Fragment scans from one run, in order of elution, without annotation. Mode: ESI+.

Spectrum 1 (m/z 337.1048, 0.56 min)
mass/charge|intensity
337.1084|999
335.2932|81
328.0565|62
321.1983|67
311.9633|101
297.0761|70
296.1973|62
258.8540|62
226.1224|93
174.9920|87
154.8423|81
127.0906|62
125.0507|76
87.0112|79

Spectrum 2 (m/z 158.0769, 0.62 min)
mass/charge|intensity
146.9646|136
144.9684|67
143.0152|75
140.0740|142
136.9585|72
133.9965|96
133.9801|64
125.0057|530
116.0711|206
114.9759|191
113.9690|145
112.0794|999
106.9968|182
95.0928|122

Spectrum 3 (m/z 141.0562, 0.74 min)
mass/charge|intensity
131.9884|108
129.0461|114
117.0071|80
112.0446|84
108.9669|87
97.9944|139
97.9734|102
97.0661|74
97.0336|473
90.0228|90
88.0293|999
83.0558|77
79.0711|111
79.0242|557

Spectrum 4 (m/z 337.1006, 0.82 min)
mass/charge|intensity
335.2220|716
332.2222|760
329.1262|695
318.2560|543
309.8791|500
309.7139|738
292.1426|586
288.9619|564
271.0339|738
267.7578|999
246.9847|521
233.0630|521
229.1120|478
163.0469|500

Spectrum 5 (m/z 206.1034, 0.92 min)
mass/charge|intensity
189.0745|159
188.0727|999
170.0594|36
159.0949|101
147.0662|60
146.0625|530
144.0831|60
143.0792|59
132.0831|38
118.0677|67
117.0734|37

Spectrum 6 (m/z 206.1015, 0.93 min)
mass/charge|intensity
189.0759|128
188.0729|999
170.0650|43
159.0945|80
147.0645|38
146.0630|260
144.0839|82
132.0840|34
118.0677|71

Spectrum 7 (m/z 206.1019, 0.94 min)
mass/charge|intensity
189.0767|128
188.0719|999
170.0630|35
159.0945|75
146.0635|223
144.0835|35
132.0851|39
118.0707|86

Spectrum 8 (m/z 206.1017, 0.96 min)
mass/charge|intensity
189.0745|128
188.0733|999
159.0927|86
146.0626|230
144.0841|117
143.0758|32
132.0830|35
118.0675|57

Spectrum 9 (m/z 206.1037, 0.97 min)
mass/charge|intensity
189.0764|123
188.0716|999
188.0390|44
170.0625|50
159.0937|127
147.0471|33
146.0639|223
144.0825|69
132.0843|100
118.0693|118
117.0619|32
115.0564|55

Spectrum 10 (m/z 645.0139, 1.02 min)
mass/charge|intensity
645.0200|999
614.4532|357
602.0125|440
533.3448|452
532.9678|476
453.0859|357
379.2546|380
349.9520|357
333.0891|416
298.0371|393
245.9342|380
226.8570|357
214.9433|416
123.0609|333

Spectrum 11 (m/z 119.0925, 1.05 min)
mass/charge|intensity
119.0919|999
97.0050|160
93.0456|208
84.0206|236

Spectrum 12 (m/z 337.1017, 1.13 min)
mass/charge|intensity
337.1051|999
335.1593|48
331.2064|43
295.8559|40
289.8054|50
250.0238|50
237.9323|40
219.0171|42
214.0110|38
176.0745|83
146.0601|48
143.0705|40
130.0688|612
81.0396|65

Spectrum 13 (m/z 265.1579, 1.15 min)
mass/charge|intensity
265.1566|177
225.2606|79
213.0389|116
204.1000|153
197.0031|86
194.1127|79
184.1580|82
178.0594|232
177.0574|999
147.0468|150
145.0305|208
135.0483|92
117.0313|79
89.1110|82

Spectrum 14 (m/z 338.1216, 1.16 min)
mass/charge|intensity
331.2111|496
320.1133|239
316.8927|161
312.0683|144
308.9072|293
247.1567|144
246.0705|138
242.9405|173
210.1148|173
178.9482|138
176.0199|156
131.0665|239
130.0690|999
116.0732|179

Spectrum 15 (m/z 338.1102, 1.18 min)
mass/charge|intensity
338.1087|288
336.1604|79
330.9106|82
312.8515|85
252.9963|100
241.9740|79
226.0478|76
211.0278|85
205.9552|100
185.0239|103
176.0722|138
136.0780|79
131.0716|144
130.0672|999

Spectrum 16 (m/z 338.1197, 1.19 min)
mass/charge|intensity
336.0864|107
328.9279|112
315.9131|112
288.9335|112
277.1492|214
276.9897|161
221.0492|102
198.0790|166
193.0449|107
189.0078|102
176.0795|136
159.0154|156
130.0681|999
121.0322|151

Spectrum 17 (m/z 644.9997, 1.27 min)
mass/charge|intensity
605.5665|999
602.3974|480
596.0511|577
563.7258|519
532.6541|480
520.3007|500
467.4593|768
392.3331|500
392.0120|500
375.2158|653
356.8254|500
316.2611|711
225.0944|634
186.9582|538

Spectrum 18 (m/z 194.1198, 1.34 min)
mass/charge|intensity
194.1211|999
188.0201|72
173.1440|78
170.9823|152
165.1188|60
147.0580|63
147.0377|57
146.9946|57
136.0512|66
135.0497|233
117.9988|143
110.9787|60
105.0403|60
85.1053|89

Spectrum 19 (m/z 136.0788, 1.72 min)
mass/charge|intensity
136.0785|999
123.0347|122
118.9202|93
105.0399|144
105.0280|74
97.0360|109

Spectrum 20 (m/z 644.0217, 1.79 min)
mass/charge|intensity
644.0134|999
641.0052|112
602.0333|54
579.5024|52
532.7166|77
521.3431|64
519.6884|81
515.6968|52
513.1562|73
469.6532|54
442.1346|65
370.7953|58
289.1042|65
214.9542|64

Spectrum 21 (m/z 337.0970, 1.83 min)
mass/charge|intensity
333.2124|838
331.1956|774
291.2142|935
250.7428|806
239.1327|774
224.9108|742
221.0396|742
219.0265|870
218.9165|742
204.0609|742
157.1372|999
132.0890|903
107.0536|709
84.0879|903

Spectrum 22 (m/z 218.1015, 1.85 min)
mass/charge|intensity
207.0549|787
189.0426|152
179.0617|298
170.0725|999
163.0421|619
161.0656|205
153.0139|189
147.0002|149
135.0482|162
135.0082|430
128.9902|182
115.0796|169
110.9821|288
84.9634|261

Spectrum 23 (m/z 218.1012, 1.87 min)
mass/charge|intensity
207.0576|523
194.0556|258
189.0440|374
171.0369|369
170.0735|377
163.0416|999
161.0496|458
161.0130|116
135.0481|182
135.0076|225
122.0462|212
110.9783|250
102.9759|162
84.9656|514

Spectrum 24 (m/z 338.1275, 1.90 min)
mass/charge|intensity
282.9866|150
273.0212|224
271.0271|96
257.0486|96
248.0578|108
246.0678|96
181.0504|116
176.0942|166
176.0742|320
163.0398|216
163.0035|104
132.1102|177
130.0683|999
121.0705|100

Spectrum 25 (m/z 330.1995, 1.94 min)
mass/charge|intensity
330.2035|565
312.1980|258
274.1591|770
225.1171|262
212.1444|266
211.1427|336
183.1538|893
183.1339|270
163.0409|307
156.0793|999
126.0587|635
110.0756|352
98.0665|360
86.1004|483

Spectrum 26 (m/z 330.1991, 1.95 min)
mass/charge|intensity
330.1992|413
294.1806|294
274.1603|831
225.1321|286
212.1469|303
211.1436|864
183.1539|999
169.1390|259
167.1227|201
156.0784|553
126.0587|317
110.0756|256
98.0639|242
86.1019|812

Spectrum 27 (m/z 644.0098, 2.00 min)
mass/charge|intensity
644.0106|999
641.5201|101
641.0020|139
560.9697|101
539.6414|111
510.5920|118
503.0760|101
487.0795|101
443.1112|97
437.7261|104
330.1840|114
301.0903|111
273.0324|153
126.0570|104

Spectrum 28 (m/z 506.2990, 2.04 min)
mass/charge|intensity
506.2962|999
504.1798|104
433.8616|114
416.1115|104
412.0291|104
409.2390|218
409.1496|121
392.0978|121
329.1368|114
313.1925|142
312.1930|221
235.0199|118
215.1394|187
195.1139|128

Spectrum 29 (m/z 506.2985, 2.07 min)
mass/charge|intensity
506.2981|999
462.0778|78
456.6643|76
422.4577|83
409.2702|73
313.1984|90
312.9028|80
312.1876|88
299.1630|90
280.9888|149
218.7521|109
215.1442|128
195.1154|111
187.0227|69

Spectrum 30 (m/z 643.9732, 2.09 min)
mass/charge|intensity
610.7162|824
591.0894|799
569.5239|774
544.6153|824
534.4626|924
528.1517|824
460.0328|774
453.4321|999
420.4429|874
274.9398|774
269.8662|749
258.8743|774
147.0296|774
75.0506|899

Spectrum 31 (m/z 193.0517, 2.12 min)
mass/charge|intensity
193.0538|76
183.0435|90
175.8788|67
174.0578|101
161.0152|73
151.0335|70
150.0309|65
147.0752|87
146.0640|999
135.0501|222
133.0749|118
129.0580|67
128.0552|255
123.1210|93

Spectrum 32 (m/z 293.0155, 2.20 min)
mass/charge|intensity
293.0182|999
291.1035|87
281.1665|63
273.1062|63
262.0337|53
241.0718|90
235.1230|60
194.0697|75
178.0543|53
167.0685|82
156.9974|53
154.0960|70
108.0480|68
92.0472|77

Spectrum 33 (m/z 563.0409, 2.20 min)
mass/charge|intensity
533.1290|81
480.5624|68
465.8921|70
464.9893|70
406.1706|66
378.6513|85
311.0308|72
295.0049|142
294.0206|129
293.0156|999
255.2810|68
253.0738|70
215.0207|114
156.0123|90

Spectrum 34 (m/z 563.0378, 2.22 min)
mass/charge|intensity
444.9998|33
311.0306|99
295.0088|149
294.0151|112
293.0137|999

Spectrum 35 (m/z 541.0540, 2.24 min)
mass/charge|intensity
475.0203|75
322.0486|94
313.9980|62
299.0066|66
289.0607|83
278.0439|62
273.0294|128
272.0309|115
271.0346|999
270.9560|107
263.0958|83
229.1636|60
216.1641|117
156.0147|382

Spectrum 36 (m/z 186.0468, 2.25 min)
mass/charge|intensity
186.0452|177
181.9529|107
177.0235|309
164.0534|197
164.0270|131
159.0182|131
149.0513|95
130.0338|999
121.0251|649
116.0363|309
108.0255|100
107.0314|182
98.0245|109
91.0587|119

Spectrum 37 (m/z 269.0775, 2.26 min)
mass/charge|intensity
241.0438|60
195.0512|467
186.0501|176
177.0261|75
164.0491|73
156.0144|999
155.9778|43
130.0289|60
121.0679|64
116.0321|49
112.0225|44
108.0493|145
105.0736|43
92.0550|194

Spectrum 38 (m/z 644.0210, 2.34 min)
mass/charge|intensity
642.2496|635
574.1686|726
530.2479|613
504.5916|726
484.9025|658
431.1495|703
427.0908|658
413.1736|613
398.2368|613
367.0750|635
357.2437|590
332.9247|590
276.0784|840
163.0447|999

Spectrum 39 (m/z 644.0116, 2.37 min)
mass/charge|intensity
644.0117|999
493.2145|81
436.4160|95
337.2089|83
333.9889|73
324.0054|69
310.0536|64
304.9534|103
300.0322|95
280.9166|71
255.0236|64
215.1464|69
159.0179|69
137.0787|73

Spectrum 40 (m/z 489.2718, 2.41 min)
mass/charge|intensity
487.1089|288
476.2517|319
389.4755|251
279.1357|502
265.0855|999
251.0737|509
223.0720|251
212.1777|270
211.1480|631
201.0100|270
184.1500|239
183.1545|300
126.0584|454
120.0588|423

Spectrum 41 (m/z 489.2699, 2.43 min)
mass/charge|intensity
464.2561|600
376.1857|233
279.1367|256
265.0878|999
253.0897|153
251.0730|418
240.1702|151
229.2025|267
223.0790|182
198.1683|159
155.1219|647
120.0603|256
100.0801|182
98.0996|204

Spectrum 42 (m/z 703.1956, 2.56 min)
mass/charge|intensity
668.1713|108
609.9818|68
492.5906|70
411.9718|66
317.0814|106
316.0838|85
315.0703|70
273.0239|72
208.0655|123
190.0510|150
162.0570|999
128.0477|80
127.0505|110
109.0311|64

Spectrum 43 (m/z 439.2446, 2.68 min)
mass/charge|intensity
439.2447|391
293.2027|185
292.2035|814
275.1773|274
274.1886|107
221.1285|70
205.1073|131
204.1052|645
203.1209|66
155.1193|57
148.0512|108
147.0473|999
129.1429|56
119.0535|102

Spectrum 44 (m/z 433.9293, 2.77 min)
mass/charge|intensity
397.0904|48
337.0752|47
313.0723|78
309.0727|47
292.2030|408
284.0659|49
283.0636|119
275.1720|111
221.1321|77
204.1043|590
147.0475|999
146.1702|47
119.0519|152
86.1001|53

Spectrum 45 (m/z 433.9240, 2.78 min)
mass/charge|intensity
321.1927|35
313.0747|100
292.2018|359
283.0608|37
275.1768|170
218.1197|40
211.1456|33
204.1037|506
203.1190|51
156.0808|53
147.0476|999
119.0527|133
86.1005|49

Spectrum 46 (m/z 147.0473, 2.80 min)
mass/charge|intensity
147.0471|999
130.0798|49
124.0196|73
120.0584|142
119.0536|314
116.0116|61
106.9974|81
106.9043|55
104.0697|70
91.0586|70

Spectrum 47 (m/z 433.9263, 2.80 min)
mass/charge|intensity
396.2368|100
321.6982|81
313.0722|95
292.2047|530
283.0621|67
275.1768|172
221.1278|56
204.1036|560
203.1194|86
183.1515|95
156.0787|60
147.0478|999
119.0516|108
110.0735|71

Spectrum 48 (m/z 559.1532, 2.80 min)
mass/charge|intensity
544.6415|92
503.9052|88
353.1139|97
352.1021|227
351.0912|85
334.1019|178
268.8908|83
255.1231|81
208.0647|144
204.1040|83
191.1169|110
190.0511|331
163.0580|83
162.0594|999

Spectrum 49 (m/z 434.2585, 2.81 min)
mass/charge|intensity
421.2235|103
349.0850|84
313.0692|264
292.2040|791
283.0612|111
275.1768|172
274.1926|221
211.1477|278
204.1013|517
183.1533|132
156.0845|95
147.0463|999
126.0588|121
86.1013|302

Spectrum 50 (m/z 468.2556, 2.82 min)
mass/charge|intensity
468.2516|999
322.2079|39
316.1462|36
305.1845|68
292.2040|281
276.1799|39
275.1839|90
234.1162|152
234.0900|36
204.1050|166
178.0623|50
177.0585|380
147.0477|145
145.0302|245

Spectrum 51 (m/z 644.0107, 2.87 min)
mass/charge|intensity
644.0125|999
642.2986|126
641.0059|97
622.0313|162
601.0893|113
542.6385|145
482.2346|103
370.1012|97
346.0543|120
330.0001|103
282.0262|123
272.8698|113
245.0513|97
170.0673|103

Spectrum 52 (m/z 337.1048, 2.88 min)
mass/charge|intensity
337.1039|999
332.2456|83
261.1623|116
255.1244|119
250.9400|83
233.1685|86
216.0721|113
214.1946|101
208.0998|107
193.0132|125
177.0546|179
163.0404|253
88.0423|101
86.1010|95

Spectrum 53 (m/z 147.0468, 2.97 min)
mass/charge|intensity
147.0476|999
136.0657|50
130.0914|37
130.0157|30
124.0261|121
123.0273|71
120.0549|37
119.0534|307
105.0416|42
103.9827|55
97.0353|44
91.0564|107
79.0241|34

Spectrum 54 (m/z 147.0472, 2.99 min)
mass/charge|intensity
147.0488|999
145.0790|97
142.0254|51
130.0127|48
125.0352|73
125.0024|57
124.0177|89
119.0509|320
91.0577|73

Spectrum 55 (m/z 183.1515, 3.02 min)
mass/charge|intensity
183.1498|388
165.1241|58
159.9725|328
157.1455|112
156.9821|38
156.1414|999
152.0274|43
138.9965|32
131.9749|40
113.9692|99
97.9707|34
84.9649|43

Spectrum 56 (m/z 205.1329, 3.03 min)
mass/charge|intensity
205.1353|999
196.1319|59
193.0222|50
183.0189|67
181.0148|52
179.1249|39
178.1257|171
171.0206|29
165.0114|33
163.0629|45
163.0060|42
158.0530|31
124.0835|31
84.9661|67

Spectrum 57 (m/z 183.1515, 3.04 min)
mass/charge|intensity
183.1499|439
180.0942|68
159.9730|335
157.1425|119
156.1407|999
143.0895|62
141.9599|326
137.9816|65
98.9919|68
97.9753|101
91.9548|110
86.0732|62
85.0745|125
84.9636|74

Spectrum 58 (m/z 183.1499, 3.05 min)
mass/charge|intensity
183.1513|889
177.0095|90
161.0993|96
159.9729|634
156.1433|999
156.1010|93
136.0064|78
131.9743|90
131.9398|84
129.9874|81
113.9696|93
93.0362|84
85.0687|75
85.0396|101

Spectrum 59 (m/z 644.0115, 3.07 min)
mass/charge|intensity
644.0123|999
641.4971|118
616.9196|92
560.0273|92
555.8120|118
541.9385|95
469.6862|124
401.0905|95
391.9476|98
347.2059|90
300.9875|110
219.0165|92
183.1245|90
163.0438|159

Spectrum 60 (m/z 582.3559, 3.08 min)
mass/charge|intensity
582.3571|999
569.5859|131
525.3138|176
476.7964|166
420.9717|131
409.2426|187
391.3905|138
370.3763|128
325.1619|128
321.1912|398
312.1964|214
212.1314|166
163.0387|197
86.1002|145

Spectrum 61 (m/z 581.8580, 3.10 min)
mass/charge|intensity
581.8535|999
544.3438|162
442.4447|108
416.8069|134
410.2403|124
403.2479|108
356.2335|134
328.1741|105
305.0940|105
294.1824|118
267.9621|108
229.1536|134
183.1527|439
163.0364|216

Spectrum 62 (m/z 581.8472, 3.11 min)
mass/charge|intensity
581.8557|999
538.5626|109
527.3452|134
492.8982|128
474.1168|117
470.2768|111
420.7594|114
409.2407|145
403.2487|170
312.1878|120
288.1865|109
215.1404|106
195.1129|147
126.0578|178

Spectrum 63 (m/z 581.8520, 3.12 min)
mass/charge|intensity
581.8570|999
574.9449|115
544.3507|115
525.8121|103
525.3160|135
523.2373|93
494.0440|98
409.2444|223
403.2440|108
312.1943|148
281.0894|98
211.1451|334
162.0486|98
110.0785|105

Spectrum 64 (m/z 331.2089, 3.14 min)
mass/charge|intensity
331.2105|999
329.1960|128
320.1494|104
315.9883|85
307.8210|88
284.0564|80
248.9025|77
212.0973|85
195.0391|75
187.0625|72
164.0978|75
163.0424|155
133.0912|128
121.0313|80

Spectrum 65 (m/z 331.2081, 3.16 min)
mass/charge|intensity
331.2074|999
329.1969|239
329.1557|68
287.0623|87
275.0691|77
271.8427|81
270.1493|71
253.9152|64
240.1018|84
217.0790|129
215.0613|71
195.1133|68
194.1226|119
86.0928|113

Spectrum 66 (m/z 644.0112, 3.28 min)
mass/charge|intensity
644.0119|999
545.4479|115
501.0061|96
491.9043|115
482.7379|96
468.1473|109
363.6812|93
301.1239|121
291.0391|93
257.1328|100
212.1543|106
208.1051|115
180.1167|230
110.0763|140

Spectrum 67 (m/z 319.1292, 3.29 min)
mass/charge|intensity
319.1246|704
303.1173|139
302.1054|999
292.1835|130
284.0942|246
274.1053|414
257.1015|133
256.0991|721
233.8188|139
229.0699|188
214.0888|327
188.0739|243
166.0566|139
136.0790|206

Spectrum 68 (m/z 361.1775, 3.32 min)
mass/charge|intensity
326.2300|312
297.1208|479
297.0597|323
292.9015|323
291.1995|354
265.0901|343
255.1136|999
251.2121|395
225.0813|343
202.0559|333
155.0901|312
153.0676|323
138.0577|291
79.0638|323

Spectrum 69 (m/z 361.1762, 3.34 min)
mass/charge|intensity
345.2536|400
315.1311|454
313.2893|318
271.1938|272
256.1143|409
255.1170|999
255.0772|272
239.0269|345
238.0992|291
225.0659|454
194.0546|318
175.1202|418
120.9811|263
95.0918|254

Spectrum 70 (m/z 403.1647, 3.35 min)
mass/charge|intensity
403.1644|999
396.4830|88
386.1649|91
383.3098|104
378.0181|62
363.0416|78
351.9372|70
312.1086|67
296.0796|78
247.9365|60
223.0670|83
174.0487|72
164.9567|91
86.1017|72

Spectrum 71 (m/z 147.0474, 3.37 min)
mass/charge|intensity
147.0470|999
144.9975|100
142.0282|95
136.0498|44
130.0098|59
120.0575|64
119.0541|399
119.0077|46
91.0573|100
79.0039|77

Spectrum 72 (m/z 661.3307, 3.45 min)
mass/charge|intensity
661.3353|999
651.2878|89
617.0323|91
525.1607|121
435.1429|86
409.0344|83
395.1056|86
253.1625|94
222.1247|756
220.1090|175
215.1517|104
194.1313|455
163.0508|81
110.0757|195

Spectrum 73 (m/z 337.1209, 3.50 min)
mass/charge|intensity
335.0174|666
328.9529|769
322.1903|641
314.9350|820
313.9297|717
312.9384|769
292.1013|641
290.0434|820
286.9344|743
267.1245|794
251.9748|999
231.1440|615
205.1395|692
86.1005|769

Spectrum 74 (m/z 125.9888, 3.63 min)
mass/charge|intensity
120.9866|127
120.9684|55
102.9754|107
85.9528|78
84.9649|999

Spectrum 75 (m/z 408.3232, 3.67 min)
mass/charge|intensity
408.3184|999
399.0974|76
391.2902|106
367.0222|89
355.2732|83
350.1165|73
322.9621|86
303.1362|76
280.9725|76
270.8811|94
266.0976|76
129.0898|89
112.0911|167
107.0893|89

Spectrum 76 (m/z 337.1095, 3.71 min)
mass/charge|intensity
337.1072|999
331.2226|60
315.0761|102
310.8922|78
283.0731|57
273.0526|70
267.0581|55
263.9440|112
261.9368|89
227.1326|78
197.0434|55
196.0035|78
179.0039|68
141.1051|55

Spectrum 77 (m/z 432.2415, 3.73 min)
mass/charge|intensity
432.2416|999
416.2520|72
414.2291|87
409.0522|69
398.2616|62
368.2282|85
353.1449|69
304.1198|147
293.2132|118
256.0550|62
240.1107|129
233.0300|92
216.1005|95
187.0830|72

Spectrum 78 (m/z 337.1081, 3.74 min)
mass/charge|intensity
337.1069|999
331.2153|163
323.1071|63
294.1906|66
260.0699|77
251.0674|69
244.9567|74
220.1717|60
189.0577|117
176.0274|97
147.0009|74
146.0602|83
135.0044|57
87.0492|57

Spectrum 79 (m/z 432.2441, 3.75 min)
mass/charge|intensity
432.2415|999
414.2317|131
409.0194|70
398.2239|61
372.8116|63
369.2330|63
321.0435|57
315.1468|66
304.1207|175
293.2125|118
223.0855|63
194.1158|65
138.1286|63
122.0282|118

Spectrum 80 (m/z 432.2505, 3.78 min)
mass/charge|intensity
416.2356|758
414.2313|999
386.2332|574
298.0701|795
295.9138|666
286.1088|795
240.1244|814
182.1454|574
150.0173|629
147.0489|814
146.0764|777
136.1149|611
118.0950|555
86.1009|574

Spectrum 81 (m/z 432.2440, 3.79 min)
mass/charge|intensity
432.2408|999
414.2253|286
380.8740|62
335.1119|70
311.2201|73
304.1114|87
240.1054|172
199.1508|64
173.0403|60
165.0629|58
155.1004|66
136.0156|64
121.1031|118
95.0565|64

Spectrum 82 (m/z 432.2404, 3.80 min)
mass/charge|intensity
432.2395|999
430.2263|105
416.2396|78
415.2317|69
414.2334|217
322.2839|67
304.1227|239
292.2301|90
291.2021|84
291.1204|69
240.1098|170
222.0946|112
178.0665|67
173.1313|99

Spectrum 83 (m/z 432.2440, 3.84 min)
mass/charge|intensity
432.2420|999
414.2402|192
414.0067|82
405.2022|107
313.0736|82
310.1315|121
293.2143|164
291.2011|110
240.1063|231
212.1326|79
173.0241|110
146.0012|93
138.1361|96
125.1028|93

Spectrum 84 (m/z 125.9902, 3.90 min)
mass/charge|intensity
124.0349|68
108.0467|66
102.9744|163
84.9641|999

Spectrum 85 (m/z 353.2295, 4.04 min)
mass/charge|intensity
353.2297|999
348.9740|89
344.7787|86
317.9955|89
309.0683|96
306.9644|106
288.9266|92
268.0538|123
237.1360|110
227.1245|103
212.9235|99
211.0131|86
127.0783|120
98.0642|110

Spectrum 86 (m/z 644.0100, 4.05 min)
mass/charge|intensity
644.0094|999
634.3357|104
621.1205|98
567.5648|98
520.7631|94
485.7178|133
475.5505|107
447.9188|94
393.9832|117
329.0222|94
322.0911|107
254.1534|101
253.0942|104
195.1115|130

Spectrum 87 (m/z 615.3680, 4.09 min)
mass/charge|intensity
613.3087|110
579.3583|243
552.4307|101
427.0551|98
404.3277|171
403.3185|594
385.3094|999
385.2480|110
367.3009|209
281.2334|93
269.9433|104
245.9408|101
229.9261|101
111.0889|98

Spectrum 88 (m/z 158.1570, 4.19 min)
mass/charge|intensity
158.1568|999
152.9966|11
151.9893|8
138.0474|14
137.0835|13
135.9684|12
125.0003|22
120.0154|11
106.9998|14
103.1038|12
102.0966|105
102.0520|18
90.9834|11

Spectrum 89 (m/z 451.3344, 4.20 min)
mass/charge|intensity
451.3344|999
433.9310|213
414.3054|236
406.3029|213
393.2982|180
391.2973|488
334.9524|208
293.2231|404
154.1006|292
151.1119|219
147.1275|236
140.0708|208
116.1237|196
95.0878|180

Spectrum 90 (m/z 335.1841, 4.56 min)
mass/charge|intensity
335.1827|999
326.1477|87
323.1658|69
318.1134|55
314.1611|57
307.1736|57
271.1134|69
224.1317|77
215.1353|47
187.9783|51
151.0692|51
136.0121|45
97.9930|49
97.9693|77

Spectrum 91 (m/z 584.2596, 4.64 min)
mass/charge|intensity
584.2529|762
522.2718|156
465.2375|175
413.2647|161
411.1750|166
384.3418|170
382.1628|142
365.1130|170
303.1336|189
297.1226|999
265.0945|147
241.1247|199
231.1483|161
185.1537|147

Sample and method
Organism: Homo sapiens
Instrument: impact
Preparation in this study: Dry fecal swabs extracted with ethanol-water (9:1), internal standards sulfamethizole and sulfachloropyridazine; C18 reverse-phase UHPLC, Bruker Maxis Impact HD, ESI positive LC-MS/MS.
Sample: time: day 24; clinical group: healthy; extract: ethanol-water (9:1); material: feces; method: C18 reverse phase, ESI positive, Maxis Impact HD
Study: Malawi Legume Study
Accession: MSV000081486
